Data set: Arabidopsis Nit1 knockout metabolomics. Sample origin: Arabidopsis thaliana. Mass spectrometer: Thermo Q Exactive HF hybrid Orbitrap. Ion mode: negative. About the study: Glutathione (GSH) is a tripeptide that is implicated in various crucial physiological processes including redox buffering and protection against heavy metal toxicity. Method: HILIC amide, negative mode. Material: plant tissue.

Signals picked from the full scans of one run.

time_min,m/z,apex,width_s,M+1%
7.66,325.078,3.4e6,2,15
7.66,193.035,3.1e6,4,-
7.66,238.036,3.0e6,3,-
7.66,122.024,2.8e6,3,-
7.66,188.056,2.7e6,4,-
7.66,351.057,2.2e6,2,-
7.66,167.020,1.3e6,3,-
7.66,173.045,1.1e6,4,-
7.66,142.050,8.6e5,3,-
7.66,111.008,7.8e5,2,-
7.66,355.089,7.6e5,2,-
7.66,189.076,5.8e5,3,-
7.66,376.038,5.4e5,4,-
7.66,177.887,5.2e5,3,-
7.66,172.229,5.1e5,3,-
7.66,131.159,4.9e5,2,-
7.66,134.908,4.8e5,3,-
7.66,204.087,3.4e5,5,-
7.66,216.088,3.3e5,4,-
7.67,195.033,3.6e6,4,-
7.67,85.028,2.6e6,4,-
7.67,191.019,2.6e6,3,-
7.67,72.992,1.5e6,2,-
7.67,174.016,1.5e6,4,-
7.67,144.029,1.5e6,3,-
7.67,193.071,1.1e6,3,-
7.67,194.049,9.5e5,3,-
7.67,126.019,8.2e5,3,-
7.67,207.051,7.9e5,7,-
7.67,361.055,7.4e5,2,-
7.67,129.038,7.3e5,5,-
7.67,237.044,7.0e5,2,-
7.67,179.046,7.0e5,6,-
7.67,179.100,5.5e5,4,-
7.67,303.036,5.0e5,3,-
7.67,134.907,4.8e5,2,-
7.67,122.975,4.8e5,3,-
7.67,174.040,2.6e5,3,-
7.67,215.032,3.2e6,2,-
7.67,239.059,2.6e6,5,6
